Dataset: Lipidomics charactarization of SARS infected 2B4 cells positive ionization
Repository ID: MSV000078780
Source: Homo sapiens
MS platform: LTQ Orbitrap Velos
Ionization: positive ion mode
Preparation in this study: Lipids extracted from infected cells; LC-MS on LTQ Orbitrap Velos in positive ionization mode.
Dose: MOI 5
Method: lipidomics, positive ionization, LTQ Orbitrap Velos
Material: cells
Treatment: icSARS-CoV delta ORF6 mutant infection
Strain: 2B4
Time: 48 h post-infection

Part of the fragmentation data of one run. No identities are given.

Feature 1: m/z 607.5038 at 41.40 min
551.336:100 279.226:51 495.281:9 589.524:7

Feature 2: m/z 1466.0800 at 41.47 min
719.635:100 720.552:88 773.678:83 693.650:76 746.681:72 747.655:66 718.666:65 733.675:62 734.690:56 748.602:56 732.687:43 692.715:42 774.681:41 760.676:29 694.741:25 759.728:22 761.648:19 706.694:16 772.637:16 1407.182:15 957.788:13 707.606:12 762.699:12 956.750:12 708.720:12 786.660:12 721.580:11 788.630:10

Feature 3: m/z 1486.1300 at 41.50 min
719.621:100 718.611:84 720.620:79 767.631:76 693.589:75 768.644:65 793.659:62 766.607:61 794.627:50 692.581:49 694.612:40 792.714:29 1427.186:25 807.723:15 782.711:14 808.662:12 734.618:12 732.672:10 781.705:10 733.660:9 780.628:9 950.778:9 769.604:9 977.749:8 706.648:8 744.715:7 976.821:7 951.752:7

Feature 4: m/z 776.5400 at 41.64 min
391.260:100 390.283:69 392.269:54 386.279:35 758.575:32 387.270:23 385.270:18 635.547:9 591.572:5 183.993:3

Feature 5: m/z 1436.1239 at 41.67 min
718.610:100 732.619:17 719.606:13 744.630:10 692.591:8 720.591:8 901.687:8 717.622:6 1377.221:6 716.580:6

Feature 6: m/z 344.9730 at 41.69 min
313.213:100 327.310:72 288.258:34 233.116:26 289.241:22 298.369:17 299.339:10 285.167:7 261.217:7 213.163:7 287.119:6 243.233:6 179.151:5 309.220:5 317.331:4 255.220:4 295.340:4 132.882:4 303.170:4 269.719:4 223.137:3 149.154:3 241.254:3 245.240:3

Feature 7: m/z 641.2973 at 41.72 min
624.314:100 267.257:69 585.464:43 339.991:23 623.637:16 529.372:4 570.552:4 249.239:3 584.410:3

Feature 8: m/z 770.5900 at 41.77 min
727.513:100 184.040:76 629.560:20 185.030:19 647.555:11 386.252:6 186.013:6 505.260:4 728.198:4

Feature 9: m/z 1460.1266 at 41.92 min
718.585:100 742.602:69 768.606:43 692.558:34 744.608:18 756.674:15 716.664:11 1401.097:8 732.658:8 782.747:7 925.737:7 743.699:7 693.538:6 717.606:6 901.684:5 951.784:5 706.676:4 769.707:4 875.689:4

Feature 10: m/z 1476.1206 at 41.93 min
718.622:100 758.603:70 732.608:26 744.630:21 772.625:13 784.636:13 692.689:12 941.710:11 734.673:10 742.634:9 1417.116:9 760.647:8 716.645:8 743.598:7 769.634:6 759.643:6 733.604:6 717.705:5 770.702:4 707.720:3 746.668:3

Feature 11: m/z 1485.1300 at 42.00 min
718.612:100 719.609:100 769.633:88 767.629:76 768.634:75 766.597:65 717.593:48 743.625:44 716.582:43 742.628:41 692.577:30 793.655:27 693.568:22 1426.131:20 792.635:17 732.630:13 780.607:12 950.795:12 733.728:11 781.642:10 730.609:10 783.636:9 782.654:8 795.684:7 731.653:7 756.696:7 794.787:6 949.692:6

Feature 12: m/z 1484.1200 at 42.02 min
718.649:100 768.662:92 766.638:70 716.623:46 742.644:42 692.621:24 792.668:20 780.659:15 732.648:11 1425.128:11 782.676:10 756.651:8 949.760:8 730.642:8 794.654:6 899.684:5 767.698:5 717.702:5 951.768:5 806.706:4 690.554:3 706.710:3 901.801:3

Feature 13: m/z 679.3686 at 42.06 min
323.292:100 662.287:96 321.997:32 305.291:18 623.423:11 660.809:3

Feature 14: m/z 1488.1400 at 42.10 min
769.618:100 719.609:73 768.658:63 770.605:61 718.679:49 720.609:43 1429.112:16 746.618:15 744.650:14 733.641:14 742.553:13 784.685:10 952.713:10 783.687:9 734.724:9 902.749:8 953.759:7 732.665:7 782.742:7 772.725:6 745.693:6 951.788:5 903.769:5 716.676:4 795.715:4 756.729:4 743.737:4 794.769:4

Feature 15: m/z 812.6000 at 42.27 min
184.012:100 627.563:29 185.037:21 186.033:5

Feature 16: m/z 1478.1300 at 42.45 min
718.603:100 760.618:70 774.710:14 744.631:12 732.724:12 943.794:9 734.625:7 1419.142:6 719.627:4 759.727:4 758.615:3 901.665:3 761.671:3

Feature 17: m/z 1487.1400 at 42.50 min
769.616:100 768.611:96 718.608:90 719.604:84 783.635:18 733.623:14 732.715:13 782.638:12 794.657:12 951.771:10 1428.211:10 795.699:10 952.767:9 693.684:8 745.721:8 902.723:7 692.629:6 901.849:6 744.750:6 742.663:5 743.646:4 717.852:3

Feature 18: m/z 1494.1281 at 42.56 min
760.625:100 734.622:86 774.624:14 748.627:13 1435.153:7 917.714:6 943.698:6 761.669:5 733.840:4 735.405:4

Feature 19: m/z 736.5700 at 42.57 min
184.024:100 185.005:32 186.008:13 378.262:13 359.236:4

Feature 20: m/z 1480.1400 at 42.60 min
719.613:100 761.630:70 720.619:64 718.617:56 760.629:53 762.618:44 746.626:31 734.618:29 745.654:24 775.715:15 944.744:15 733.619:13 744.703:12 1421.273:12 735.634:12 945.740:8 943.831:7 736.706:7 774.707:7 776.722:6 732.664:6 1420.491:4 902.763:3

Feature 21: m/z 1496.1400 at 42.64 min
761.620:100 735.617:89 762.630:62 734.617:60 760.644:54 736.593:50 749.643:14 775.648:14 1437.218:12 776.654:9 750.668:9 774.633:8 748.632:7 918.671:6 944.695:6 919.624:5 945.708:3

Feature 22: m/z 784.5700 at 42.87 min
724.535:100 184.028:48 725.513:44 600.547:15 723.576:9 601.523:6

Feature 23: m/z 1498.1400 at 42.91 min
762.625:100 736.609:87 761.630:66 763.629:65 735.616:63 737.598:56 764.616:26 734.604:24 760.605:21 738.620:19 1439.149:15 776.627:14 750.677:13 777.646:11 775.662:9 751.638:9 749.645:8 919.767:5 946.762:5 945.729:5 920.731:5 778.618:4 748.595:4 752.677:3 774.638:3

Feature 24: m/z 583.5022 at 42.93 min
279.240:100 565.555:34 527.367:21 269.202:20 491.489:18 285.185:15 509.487:9 203.129:8 277.197:7 267.189:7 287.204:6 201.136:6 547.588:5 261.209:5 425.415:5 187.093:4 271.173:4 135.050:3 305.300:3 185.098:3 175.037:3 281.292:3

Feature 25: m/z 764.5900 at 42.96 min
184.018:100 186.020:56 185.003:51 187.022:15 623.607:7 705.566:5

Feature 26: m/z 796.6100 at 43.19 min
184.014:100 184.996:23 779.343:11 186.006:8

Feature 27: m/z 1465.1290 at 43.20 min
760.640:100 705.632:71 761.635:59 704.605:50 943.712:42 734.671:16 731.696:16 944.726:12 917.664:11 774.645:11 775.603:9 719.692:9 718.666:8 1406.268:5 735.617:4 945.763:4 730.711:4 762.632:4 887.836:3 745.725:3 748.655:3

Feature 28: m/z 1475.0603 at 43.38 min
731.700:100 744.658:86 745.735:64 927.703:50 760.637:40 768.727:35 743.573:33 734.461:25 716.703:23 761.711:22 1416.315:21 787.760:20 952.865:19 770.934:18 758.629:18 692.382:18 953.900:16 715.324:14 705.407:14 784.662:13 688.481:12 720.855:11 1417.053:11 774.689:11 528.168:10 771.581:10 914.415:10 759.594:10

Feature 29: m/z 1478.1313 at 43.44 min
718.604:100 760.614:74 744.591:15 774.611:13 732.624:12 734.605:11 943.697:8 1419.141:8 717.855:7 692.670:6 786.641:6 761.630:5 901.795:4

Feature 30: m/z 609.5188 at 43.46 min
279.248:100 591.543:32 355.064:29 305.252:16 553.372:9 311.230:9 535.428:7 269.256:6 293.290:6 277.307:6 287.273:5 517.592:5 213.184:5 185.160:5 201.105:4 135.067:4 331.321:4 171.106:4 281.156:4 285.207:4 313.307:4 573.555:4 211.138:3 261.271:3 227.143:3

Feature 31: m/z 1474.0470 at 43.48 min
744.669:100 714.562:76 769.665:67 742.664:57 770.664:46 768.679:40 692.608:39 706.698:39 730.941:36 732.699:32 718.685:31 756.693:29 952.895:27 738.653:26 758.547:26 830.574:21 737.597:20 889.599:19 868.803:17 774.575:16 801.695:14 760.802:14 952.083:12 735.413:11 690.677:10 886.762:9 719.695:8 954.683:8

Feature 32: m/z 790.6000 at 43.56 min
184.072:100 185.076:25 186.076:24 187.080:6

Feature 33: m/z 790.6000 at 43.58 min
183.993:100 649.539:74 605.580:64 184.997:33 731.505:33 185.976:27 635.662:7 187.027:7 550.291:3 747.513:3

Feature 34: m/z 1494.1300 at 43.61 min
760.615:100 734.579:92 774.627:15 748.599:14 943.700:6 917.643:5 1435.196:5 761.606:3

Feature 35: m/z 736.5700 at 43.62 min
184.072:100 185.075:26 186.076:11 124.999:5

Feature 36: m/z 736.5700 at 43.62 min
184.038:100 185.018:29 186.027:13

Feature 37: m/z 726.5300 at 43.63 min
365.260:100 585.533:83 364.263:73 366.250:54 390.255:42 708.556:41 362.280:31 363.279:22 361.282:16 337.277:9 546.562:5 586.188:4

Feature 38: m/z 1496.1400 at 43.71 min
761.638:100 735.610:90 760.626:58 762.629:55 736.618:52 734.603:48 775.645:15 1437.229:12 749.625:12 776.644:9 750.639:9 748.617:8 774.654:7 944.740:5 945.667:5 918.670:5 919.731:4

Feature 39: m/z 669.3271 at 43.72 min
652.286:100 295.248:85 339.982:27 277.250:9 651.035:3

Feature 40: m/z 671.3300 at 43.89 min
654.259:100 295.244:43 297.327:25 296.298:21 342.027:13 340.014:9 340.980:6 277.228:5 278.249:3

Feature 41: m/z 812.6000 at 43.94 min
184.002:100 627.546:27 184.991:15 185.984:3

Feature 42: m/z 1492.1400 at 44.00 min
732.592:100 760.602:90 786.620:18 706.587:17 774.608:15 746.614:13 943.672:10 761.572:9 1433.170:7 758.579:7 731.670:7 734.577:6 915.616:5 787.668:4 969.728:3 800.702:3 944.668:3

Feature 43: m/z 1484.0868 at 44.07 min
734.757:100 749.611:73 718.724:73 768.740:73 748.630:55 735.714:54 736.761:48 949.826:32 766.625:31 764.717:29 721.673:29 780.754:25 1425.169:23 919.636:22 694.822:19 723.617:18 691.544:17 750.702:17 763.536:17 496.704:13 690.670:12 762.647:11 794.857:10 918.889:9 943.673:9 793.734:8 704.853:8 732.759:7

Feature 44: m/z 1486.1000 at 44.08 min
718.440:100 768.633:60 794.720:44 770.600:35 706.641:30 692.708:29 782.751:29 756.899:24 744.622:20 1427.166:19 732.737:18 719.059:17 543.501:15 780.819:13 742.624:13 808.879:12 716.547:12 1323.969:12 766.600:12 748.742:11 720.606:11 977.667:10 769.552:9 796.795:9 749.676:8 690.608:7 542.640:7 951.691:6

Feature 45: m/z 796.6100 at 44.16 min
183.998:100 655.595:18 184.985:12

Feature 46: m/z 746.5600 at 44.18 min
184.005:100 703.479:30 605.538:11 184.978:6 577.543:6

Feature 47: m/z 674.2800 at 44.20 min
364.222:100 311.218:24 656.460:17 657.327:8 336.201:4

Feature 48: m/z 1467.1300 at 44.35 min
706.629:100 761.654:92 707.629:89 760.655:74 733.608:20 944.697:19 1408.231:18 735.683:18 732.656:17 775.660:15 774.712:14 720.743:11 734.657:9 721.702:9 943.753:8 762.654:7 945.807:5 747.617:3

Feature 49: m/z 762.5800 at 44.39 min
184.039:100 185.011:28 186.035:12 378.286:4

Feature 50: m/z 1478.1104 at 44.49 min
718.604:100 760.629:73 774.611:17 732.593:16 744.631:10 692.647:9 786.714:9 943.779:7 734.611:7 761.661:6 1419.170:6 717.628:6 901.678:4

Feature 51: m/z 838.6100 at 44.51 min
184.009:100 185.008:22 653.573:12 186.006:4
